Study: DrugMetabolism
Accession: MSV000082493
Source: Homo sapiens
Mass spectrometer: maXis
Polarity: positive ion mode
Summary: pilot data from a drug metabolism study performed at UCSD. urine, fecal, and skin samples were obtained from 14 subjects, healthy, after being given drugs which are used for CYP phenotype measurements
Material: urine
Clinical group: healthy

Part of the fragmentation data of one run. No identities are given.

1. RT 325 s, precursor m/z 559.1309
107.9641 <1>
142.9990 <1>
187.0578 <1>
224.0656 <2>
225.0569 <5>
226.0573 <2>
250.9805 <1>
267.9430 <1>
282.0562 <1>
283.0498 <2>
285.0094 <2>
298.0843 <1>
299.0430 <1>
300.0551 <1>
301.0586 <3>
355.0567 <1>
356.0663 <1>
357.0651 <2>
371.1063 <3>
372.1056 <1>
372.7185 <1>
373.1003 <6>
374.1054 <3>
375.0129 <1>
376.1109 <1>
377.2636 <1>
386.0750 <1>
428.9332 <1>
447.1156 <1>
508.7822 <1>
514.6899 <1>
516.9180 <1>
521.0500 <1>
541.1057 <1>
550.6542 <1>
559.1315 <100>

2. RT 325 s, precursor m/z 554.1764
190.9252 <5>
207.0305 <12>
209.0319 <9>
222.9664 <8>
223.0030 <7>
223.0633 <86>
224.0659 <13>
225.0442 <29>
228.0438 <6>
242.0559 <5>
244.8736 <5>
268.9930 <8>
270.9647 <7>
281.0536 <12>
285.0060 <11>
285.0527 <7>
297.0608 <6>
297.0840 <12>
299.0612 <48>
300.0619 <14>
355.0692 <80>
356.0638 <14>
357.0674 <21>
359.0266 <13>
371.1016 <100>
371.2629 <5>
372.1033 <17>
373.0946 <17>
438.2627 <5>
486.8252 <5>
494.3032 <5>
515.4471 <8>
550.5574 <9>
550.6309 <18>
551.6316 <19>
552.3025 <5>

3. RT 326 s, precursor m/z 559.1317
175.1248 <2>
184.8874 <1>
191.1066 <1>
192.9951 <1>
199.1415 <2>
223.0569 <2>
224.0642 <2>
226.0622 <1>
228.0312 <1>
266.0228 <1>
281.0243 <1>
281.0537 <2>
283.0747 <1>
287.0078 <1>
297.0806 <1>
299.0753 <2>
300.0522 <2>
301.0529 <3>
307.3065 <1>
356.0706 <2>
357.0730 <4>
358.0211 <1>
358.0666 <2>
360.0718 <1>
372.0971 <1>
372.1340 <2>
373.0970 <4>
373.1272 <1>
374.1007 <3>
394.9935 <1>
429.6845 <1>
462.3312 <1>
486.2921 <1>
525.3877 <1>
556.1134 <1>
559.1307 <100>

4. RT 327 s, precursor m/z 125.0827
83.0551 <20>
115.9620 <19>
125.0847 <100>

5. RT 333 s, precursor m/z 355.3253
101.0407 <7>
113.0729 <11>
129.0685 <14>
131.0840 <16>
132.0914 <6>
140.0777 <9>
145.1017 <7>
158.1055 <9>
246.2604 <10>
253.2905 <10>
256.9255 <6>
276.8661 <7>
289.2465 <9>
293.2713 <7>
295.2859 <7>
298.0508 <6>
313.2915 <60>
313.3233 <6>
314.2968 <26>
330.8127 <7>
331.3018 <100>
332.3021 <23>
333.2961 <5>
333.7565 <6>
349.3105 <14>

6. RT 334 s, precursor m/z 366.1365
80.9441 <33>
190.0175 <20>
212.0175 <21>
225.0429 <15>
303.9128 <13>
346.8483 <17>
366.1409 <100>

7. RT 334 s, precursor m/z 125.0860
115.9622 <100>
116.9716 <39>

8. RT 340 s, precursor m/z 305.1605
184.8651 <5>
186.0985 <5>
245.8937 <6>
253.9070 <7>
264.9969 <5>
280.9109 <9>
282.8867 <8>
298.9000 <5>
303.1514 <10>
305.1570 <100>

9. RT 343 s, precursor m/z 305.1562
167.9830 <7>
209.9005 <5>
216.8899 <4>
219.8835 <5>
234.8988 <5>
250.8816 <5>
258.1214 <6>
264.8920 <4>
280.8374 <4>
280.8938 <14>
282.9001 <4>
283.1731 <8>
288.1671 <4>
298.9059 <27>
303.1320 <5>
305.1568 <100>

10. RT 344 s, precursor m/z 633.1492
149.0452 <1>
191.0048 <1>
197.0913 <1>
223.0649 <4>
224.0656 <3>
225.0575 <3>
225.0838 <1>
227.0425 <1>
267.0019 <2>
285.0076 <2>
286.0095 <1>
297.0566 <1>
297.0894 <1>
298.0809 <2>
299.0828 <2>
301.0606 <2>
302.0557 <1>
323.1317 <1>
343.0247 <1>
356.0745 <3>
357.0734 <4>
358.0770 <2>
360.0307 <1>
361.0211 <1>
371.1012 <8>
372.1037 <6>
373.1034 <13>
374.0962 <2>
375.0951 <2>
431.0864 <3>
432.0976 <1>
446.1206 <2>
447.1117 <3>
467.2287 <1>
630.1997 <1>
633.1488 <100>

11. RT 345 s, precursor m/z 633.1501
223.0602 <3>
224.0699 <2>
225.0568 <4>
226.0410 <1>
226.0643 <3>
227.0205 <2>
230.9271 <1>
266.1106 <1>
266.9886 <1>
283.0392 <1>
283.2638 <2>
297.0836 <1>
299.0646 <5>
337.1009 <1>
355.0713 <3>
356.0730 <3>
357.0682 <6>
357.1083 <3>
358.0715 <2>
359.0266 <2>
361.0247 <1>
371.0987 <4>
372.1105 <3>
373.0990 <12>
374.0915 <2>
375.0949 <2>
417.2222 <1>
429.1023 <1>
431.0874 <2>
432.0755 <1>
445.1156 <3>
446.1322 <2>
447.1145 <5>
448.1283 <3>
484.0899 <1>
633.1517 <100>

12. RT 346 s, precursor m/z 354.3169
77.0013 <12>
79.0131 <4>
83.0218 <8>
94.9878 <6>
95.0143 <12>
99.0592 <5>
105.0322 <6>
113.0244 <5>
113.0749 <5>
117.0719 <12>
131.0867 <10>
132.0837 <9>
133.0850 <5>
147.0818 <15>
161.0980 <5>
195.2092 <6>
221.9663 <6>
229.1272 <4>
234.8962 <7>
269.2250 <7>
293.0972 <4>
293.3004 <5>
296.2865 <5>
308.8988 <4>
313.2336 <5>
313.2926 <16>
314.2961 <14>
331.3017 <100>
332.3058 <21>
333.2723 <4>
333.3099 <14>
349.3074 <4>
354.3158 <56>

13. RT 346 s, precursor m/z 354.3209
99.0580 <5>
111.1122 <7>
119.0706 <8>
121.0655 <5>
123.0400 <9>
145.0986 <5>
147.0838 <9>
189.0067 <5>
194.1638 <7>
233.0699 <7>
237.1315 <6>
251.2684 <4>
252.9062 <4>
265.0877 <4>
268.1276 <5>
272.0393 <5>
289.2675 <9>
293.2051 <5>
295.9133 <5>
301.1163 <4>
313.2956 <49>
314.2910 <8>
314.9418 <7>
329.3240 <4>
331.3035 <100>
332.3069 <28>
333.3086 <9>
342.3222 <6>
349.2992 <6>
350.3101 <5>
354.3206 <44>

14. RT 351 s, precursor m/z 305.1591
150.0455 <4>
153.9420 <5>
205.0825 <3>
208.9124 <5>
216.0502 <5>
236.9018 <3>
252.9063 <8>
253.9046 <4>
254.9039 <5>
262.0779 <4>
262.8808 <4>
262.9320 <3>
280.9002 <12>
282.8993 <7>
287.2776 <3>
288.1366 <4>
305.1557 <100>

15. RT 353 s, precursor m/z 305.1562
97.1000 <3>
113.0573 <3>
113.1373 <4>
135.9222 <4>
137.0084 <4>
164.0635 <4>
209.8787 <5>
211.8931 <3>
227.8837 <4>
232.8871 <4>
240.8796 <3>
252.9117 <5>
262.8907 <14>
265.8808 <4>
280.9001 <6>
281.8983 <5>
282.8984 <10>
283.0497 <4>
292.0485 <3>
298.9033 <3>
299.9050 <3>
300.8995 <3>
303.1657 <8>
303.2169 <3>
305.1560 <100>

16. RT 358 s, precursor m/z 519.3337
103.0372 <9>
109.1007 <11>
123.0803 <8>
182.8657 <7>
190.8853 <7>
235.0564 <15>
279.1059 <7>
291.1138 <31>
318.7909 <7>
337.9981 <6>
343.2263 <6>
346.8520 <5>
347.1769 <74>
348.1743 <32>
366.1938 <7>
403.1778 <12>
403.2443 <100>
404.2483 <40>
416.0603 <6>
423.7388 <7>
443.2064 <10>
447.2712 <5>
459.3051 <77>
460.3053 <20>
469.5616 <7>
476.8065 <8>
476.9479 <6>
478.9849 <8>
481.2802 <32>
482.2914 <5>
499.5162 <7>
516.9797 <8>
517.3305 <6>

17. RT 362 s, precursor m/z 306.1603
153.9206 <55>
190.8981 <79>
229.8779 <61>
230.1174 <45>
230.8750 <50>
236.8946 <45>
240.8753 <45>
252.8790 <84>
261.0555 <47>
262.0054 <58>
263.8956 <42>
266.8854 <42>
270.8783 <61>
280.8885 <82>
281.9003 <66>
282.8978 <100>
300.9064 <82>
303.7291 <50>
304.2427 <50>

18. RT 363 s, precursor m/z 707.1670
75.0422 <2>
170.0581 <2>
184.0718 <4>
223.0633 <8>
225.0474 <3>
225.0668 <3>
268.9936 <2>
287.0186 <3>
297.0829 <3>
299.0676 <2>
299.1088 <3>
301.0595 <3>
328.9196 <2>
355.0678 <6>
356.0677 <5>
357.0669 <12>
358.0678 <2>
359.0282 <5>
360.0153 <2>
371.0998 <8>
372.1045 <8>
373.1015 <11>
374.1014 <6>
375.0721 <3>
375.0974 <3>
375.1344 <3>
429.0866 <2>
430.0949 <5>
432.0924 <4>
445.1104 <7>
446.1244 <5>
447.1223 <10>
521.1352 <2>
591.9682 <2>
698.9661 <2>
707.1688 <100>

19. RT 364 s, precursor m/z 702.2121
149.0444 <16>
150.0410 <7>
184.0701 <14>
223.0647 <61>
224.0652 <8>
267.0020 <18>
281.0525 <11>
285.0094 <25>
286.0054 <9>
297.0849 <34>
298.0681 <8>
299.0632 <45>
300.0606 <11>
301.0609 <8>
341.0138 <7>
355.0702 <96>
356.0671 <26>
357.0653 <9>
358.0747 <7>
359.0259 <28>
360.0240 <18>
371.1010 <100>
372.0989 <36>
373.0982 <31>
373.7844 <6>
374.0898 <14>
428.7584 <9>
429.0890 <50>
430.0857 <10>
431.0695 <7>
431.1220 <6>
445.1180 <38>
446.1154 <22>
447.1238 <12>
448.1290 <6>
520.1409 <8>

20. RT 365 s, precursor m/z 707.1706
177.1198 <4>
196.9796 <5>
225.0563 <10>
281.0465 <7>
289.0146 <5>
297.0859 <9>
301.0588 <5>
319.1573 <4>
337.1058 <9>
340.2955 <4>
355.0685 <9>
356.0699 <8>
357.0709 <10>
359.0418 <3>
365.1339 <7>
369.1749 <4>
371.0976 <12>
372.1054 <6>
372.1287 <9>
373.0987 <22>
375.0864 <4>
380.8913 <6>
396.2324 <3>
429.0885 <5>
431.1037 <6>
445.1259 <9>
446.1049 <4>
447.1188 <14>
448.1188 <8>
506.0775 <4>
647.0428 <4>
660.2671 <3>
687.0312 <4>
704.2001 <6>
704.3982 <6>
707.1680 <100>

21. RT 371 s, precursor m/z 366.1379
135.1188 <33>
149.0825 <26>
178.0968 <24>
190.0142 <33>
237.1201 <32>
279.2851 <29>
285.1448 <25>
306.1763 <27>
313.9878 <31>
321.0051 <39>
321.0348 <26>
348.0013 <41>
349.3049 <33>
352.2755 <33>
366.1419 <100>

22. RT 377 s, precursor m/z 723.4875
178.9597 <5>
226.0844 <3>
262.8930 <4>
295.1400 <5>
327.1024 <3>
383.1414 <7>
387.0053 <4>
416.8123 <4>
429.2927 <4>
439.2029 <13>
462.7506 <5>
486.9884 <4>
495.2621 <27>
496.2506 <4>
551.3292 <18>
552.3411 <11>
558.0320 <4>
558.0623 <3>
607.3889 <31>
608.3924 <21>
609.3632 <4>
646.6435 <3>
647.5033 <6>
661.3923 <5>
663.4554 <100>
664.3745 <3>
664.4587 <59>
665.4508 <7>
666.4513 <5>
681.5228 <4>
685.4282 <14>
685.4786 <8>
686.4377 <14>
698.0187 <4>
699.0247 <4>
721.4526 <4>

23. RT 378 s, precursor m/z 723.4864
118.0834 <2>
147.1156 <2>
190.8986 <2>
191.9916 <2>
219.2266 <2>
251.0468 <2>
259.0413 <2>
267.9918 <2>
310.9326 <3>
363.2901 <3>
383.1339 <3>
385.2332 <2>
389.0767 <2>
392.8628 <2>
435.0130 <2>
439.2043 <15>
440.2658 <3>
493.7861 <3>
495.2719 <14>
496.2731 <13>
551.3279 <18>
552.3348 <11>
592.2332 <2>
607.3929 <35>
608.3900 <15>
609.4058 <4>
631.1553 <2>
663.3713 <3>
663.4529 <100>
664.4620 <38>
665.4610 <7>
666.4775 <6>
681.0146 <2>
685.4370 <23>
686.0197 <2>
686.4290 <10>

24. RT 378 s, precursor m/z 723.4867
255.2747 <1>
282.8212 <1>
286.9965 <1>
308.1064 <1>
327.0797 <2>
337.1022 <2>
341.2178 <2>
382.7009 <2>
383.1127 <2>
383.1376 <4>
439.2059 <14>
439.2487 <2>
440.2043 <2>
495.2156 <2>
495.2665 <19>
496.2770 <8>
551.3289 <30>
552.3279 <10>
553.3276 <3>
579.5252 <1>
583.5054 <1>
607.3217 <1>
607.3929 <55>
608.3912 <22>
609.3995 <6>
662.8948 <1>
663.3735 <5>
663.4542 <100>
664.2998 <1>
664.4557 <52>
665.4590 <18>
666.4584 <3>
685.4349 <29>
686.4360 <10>
687.4371 <2>
704.4882 <1>

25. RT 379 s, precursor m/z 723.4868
327.0746 <1>
383.1429 <2>
439.2037 <5>
440.2177 <1>
495.2657 <10>
496.2704 <3>
551.3304 <21>
552.2928 <1>
552.3340 <8>
553.3370 <3>
607.3903 <30>
608.3976 <14>
609.3834 <2>
663.3140 <1>
663.4533 <100>
664.4557 <53>
665.4604 <8>
666.4775 <2>
685.4355 <22>
686.4324 <6>
687.4393 <2>

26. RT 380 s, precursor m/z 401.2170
117.9617 <7>
135.9706 <11>
147.1167 <8>
163.0735 <22>
199.0678 <7>
286.8893 <8>
299.1549 <10>
310.0073 <7>
326.9870 <7>
347.9781 <12>
349.8146 <7>
352.6784 <100>
353.1637 <7>
353.6744 <33>
353.7046 <15>
354.1731 <19>
354.6669 <7>
357.9766 <7>
358.0054 <12>
359.9916 <9>
360.1886 <10>
367.9964 <36>
369.0030 <14>
373.1834 <9>
377.0108 <8>
377.0341 <8>
377.9973 <71>
379.0000 <13>
380.0107 <8>
386.2153 <7>
387.0084 <17>
389.7095 <13>
390.7011 <9>
396.8223 <8>
399.3086 <16>
401.2172 <12>

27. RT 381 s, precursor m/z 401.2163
115.9580 <8>
117.9559 <12>
163.0762 <10>
190.8996 <6>
240.9196 <5>
262.0501 <6>
265.9506 <6>
268.0306 <5>
280.0766 <5>
309.9529 <5>
324.6566 <12>
326.9671 <5>
341.2095 <6>
344.7735 <6>
345.1055 <7>
347.9943 <5>
349.0057 <6>
352.2407 <6>
352.6801 <100>
353.0913 <9>
353.1793 <23>
353.6732 <16>
354.1832 <17>
354.6736 <6>
355.1671 <7>
359.9869 <7>
367.9979 <22>
369.0001 <14>
378.0022 <19>
385.0128 <6>
387.0053 <20>
388.0090 <6>
390.2094 <6>
390.7036 <6>
399.1307 <6>
399.3036 <25>

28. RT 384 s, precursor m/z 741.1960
149.0441 <14>
167.0553 <13>
211.0105 <4>
221.0844 <10>
225.0453 <17>
226.0461 <6>
239.0977 <21>
240.0995 <10>
281.0531 <10>
285.0091 <6>
299.0621 <100>
300.0623 <20>
301.0601 <13>
337.1110 <6>
341.0170 <9>
344.9756 <7>
355.0692 <23>
356.0661 <19>
357.0661 <5>
359.0266 <19>
360.0296 <10>
361.0192 <5>
415.0336 <17>
416.0349 <14>
417.0332 <6>
429.0892 <42>
430.0854 <19>
431.0835 <9>
432.0956 <5>
433.2983 <5>
475.0042 <5>
503.1099 <54>
504.1093 <33>
505.1110 <20>
506.0993 <5>
685.4354 <6>

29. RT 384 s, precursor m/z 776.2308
111.0597 <8>
114.0652 <5>
223.0617 <18>
281.0528 <9>
282.0520 <5>
285.0129 <11>
286.0049 <9>
287.0073 <5>
297.0846 <22>
299.0620 <30>
300.0643 <6>
301.0625 <6>
341.0214 <7>
355.0698 <79>
356.0687 <19>
357.0668 <12>
359.0270 <19>
361.0214 <10>
362.0182 <5>
371.1025 <100>
372.1048 <28>
373.0760 <6>
373.1043 <20>
374.0952 <6>
429.0869 <20>
430.0879 <9>
445.1260 <30>
446.1120 <7>
448.1158 <7>
503.1154 <17>
505.1007 <6>
519.1494 <8>
520.1197 <6>
663.4712 <6>
726.1577 <5>
742.1896 <6>

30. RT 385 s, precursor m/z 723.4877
307.1164 <1>
383.1412 <7>
384.1535 <1>
439.2086 <13>
440.2107 <2>
495.2089 <2>
495.2670 <24>
496.2636 <4>
551.2734 <1>
551.3287 <23>
552.3362 <9>
553.3375 <2>
553.3727 <1>
607.3912 <42>
608.3963 <14>
609.3954 <4>
610.3989 <1>
663.4532 <100>
664.3433 <1>
664.4600 <55>
665.4606 <10>
666.4680 <2>
685.4368 <24>
686.4398 <6>

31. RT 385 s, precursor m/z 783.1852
124.0794 <4>
125.0796 <4>
143.0498 <3>
144.9186 <4>
225.0555 <4>
240.1169 <5>
271.0035 <7>
296.0726 <4>
299.0613 <7>
302.0590 <7>
329.8862 <4>
337.1143 <4>
355.0654 <5>
356.0670 <10>
358.0720 <6>
363.0461 <5>
371.0995 <4>
373.0912 <11>
374.0714 <4>
431.0557 <4>
432.0833 <8>
442.0791 <4>
447.2222 <4>
469.3321 <5>
480.9630 <4>
505.1051 <4>
565.0179 <4>
663.4586 <6>
664.4426 <12>
692.8879 <4>
724.4785 <5>
730.6242 <4>
781.1369 <12>
781.1882 <100>
781.3502 <4>
783.1786 <50>

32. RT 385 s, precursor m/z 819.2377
149.0434 <9>
167.0533 <18>
208.0417 <6>
223.0638 <29>
239.0975 <16>
281.0544 <13>
282.0522 <8>
283.0414 <9>
285.0050 <15>
298.0762 <6>
299.0598 <40>
300.0637 <18>
313.1374 <6>
341.0139 <12>
355.0682 <27>
356.0700 <10>
359.0313 <29>
360.0281 <11>
361.0218 <10>
371.1039 <100>
372.0995 <26>
373.1039 <9>
374.1057 <7>
415.0306 <13>
429.0899 <46>
430.0922 <22>
432.0830 <11>
445.1186 <16>
446.0979 <6>
446.1220 <7>
447.1140 <15>
503.1089 <20>
504.1100 <17>
505.1053 <12>
565.1516 <7>
741.1941 <6>

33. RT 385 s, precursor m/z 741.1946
147.0665 <5>
149.0437 <23>
165.0737 <5>
167.0541 <10>
221.0867 <12>
225.0398 <11>
227.0377 <5>
239.0933 <18>
281.0511 <28>
282.0444 <5>
295.1012 <5>
299.0618 <100>
300.0635 <32>
301.0550 <18>
314.1162 <5>
341.0179 <5>
342.0095 <7>
343.0108 <4>
344.9754 <7>
355.0684 <23>
356.0679 <6>
357.0845 <4>
359.0297 <50>
360.0305 <12>
361.0403 <6>
373.0801 <4>
415.0381 <21>
416.0370 <8>
429.0929 <53>
430.0893 <42>
431.0843 <12>
503.1054 <66>
504.1070 <27>
505.1053 <12>
506.1123 <7>
563.0842 <7>

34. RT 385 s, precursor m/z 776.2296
149.0438 <8>
223.0623 <29>
225.0327 <5>
226.0453 <8>
282.0463 <11>
285.0124 <13>
296.1073 <5>
297.0811 <28>
298.0908 <13>
299.0604 <23>
300.0635 <7>
341.0208 <13>
355.0708 <95>
356.0758 <20>
357.0661 <22>
359.0330 <15>
371.1029 <100>
372.1045 <43>
373.0993 <22>
374.0984 <6>
374.1636 <6>
375.0918 <8>
389.1124 <8>
415.0382 <6>
429.0886 <34>
430.0884 <16>
445.1190 <47>
446.0998 <7>
447.1140 <9>
503.0789 <15>
503.1048 <11>
505.0991 <6>
520.1473 <6>
642.9125 <6>
743.1958 <5>
776.2402 <7>

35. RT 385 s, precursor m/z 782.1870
124.0832 <9>
168.0696 <9>
203.1266 <8>
213.0905 <8>
223.0653 <20>
225.0593 <10>
299.0592 <17>
300.0605 <9>
337.1053 <34>
348.9374 <8>
355.0689 <20>
356.0678 <14>
357.0677 <22>
358.0602 <11>
361.0154 <11>
362.0530 <10>
371.1130 <13>
372.1019 <24>
373.1074 <21>
374.0993 <17>
376.1127 <8>
429.0470 <10>
446.1236 <10>
448.1164 <14>
486.7722 <7>
505.0863 <7>
551.3220 <11>
585.0972 <9>
587.7389 <9>
607.3898 <19>
613.3617 <11>
663.4596 <26>
665.4659 <8>
688.6155 <8>
779.2244 <13>
782.1863 <100>

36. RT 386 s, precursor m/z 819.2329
149.0457 <13>
223.0650 <29>
225.0438 <13>
239.0941 <10>
281.0499 <26>
285.0057 <19>
286.2613 <9>
297.0847 <34>
298.0777 <19>
299.0638 <71>
300.0530 <21>
301.0583 <18>
341.0111 <11>
355.0697 <55>
356.0707 <16>
357.0730 <15>
359.0292 <35>
360.0385 <14>
371.0995 <100>
372.0984 <12>
373.0950 <21>
374.1030 <10>
389.1124 <9>
415.0348 <25>
417.0341 <10>
429.0935 <34>
445.1197 <48>
446.1236 <23>
503.1072 <34>
504.0805 <8>
504.1123 <10>
505.0993 <11>
506.1077 <8>
519.1444 <11>
651.0134 <11>
803.1970 <8>

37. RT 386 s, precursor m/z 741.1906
148.0653 <8>
149.0437 <12>
167.0568 <18>
209.0165 <8>
221.0869 <12>
225.0431 <17>
239.0949 <49>
240.0974 <9>
241.0925 <8>
281.0516 <20>
281.0791 <8>
285.0228 <8>
286.0130 <8>
295.1074 <18>
296.1061 <7>
299.0070 <7>
299.0619 <95>
300.0609 <16>
301.0605 <8>
326.9497 <7>
326.9899 <9>
341.0220 <13>
344.9753 <8>
355.0716 <44>
356.0786 <9>
357.0703 <7>
359.0304 <45>
360.0379 <12>
361.0337 <14>
415.0329 <12>
429.0926 <37>
430.0903 <42>
431.0808 <11>
503.1074 <100>
504.1041 <46>
505.1068 <25>

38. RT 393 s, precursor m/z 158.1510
74.9359 <8>
94.9459 <6>
110.9972 <8>
115.9625 <18>
116.9469 <5>
116.9660 <8>
133.9685 <7>
135.9742 <6>
148.9643 <5>
158.1544 <100>

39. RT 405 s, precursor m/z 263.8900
146.0731 <7>
203.1088 <8>
206.0909 <6>
211.8927 <6>
215.9775 <7>
227.9112 <6>
235.9026 <7>
236.9120 <14>
238.8766 <5>
238.9148 <9>
239.8866 <8>
240.8753 <5>
242.8619 <9>
247.1654 <7>
253.9045 <9>
255.8936 <5>
258.8815 <7>
262.1367 <100>
263.8921 <12>

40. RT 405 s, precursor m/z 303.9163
151.1006 <8>
189.9762 <7>
193.8849 <8>
209.8704 <7>
209.9021 <14>
213.8737 <6>
219.0829 <6>
220.0763 <7>
225.9177 <6>
233.8889 <7>
234.8602 <6>
234.8971 <26>
235.8984 <7>
236.9029 <10>
237.9133 <6>
238.9401 <6>
243.9073 <8>
244.8763 <8>
245.1179 <7>
245.8777 <5>
250.9021 <6>
252.9037 <37>
254.8963 <12>
262.8889 <34>
263.8857 <9>
270.9194 <6>
278.9054 <7>
279.9063 <15>
280.9054 <100>
281.9026 <22>
282.8952 <40>
284.7918 <6>
286.0159 <7>
287.1240 <7>
298.9124 <18>
301.9070 <8>
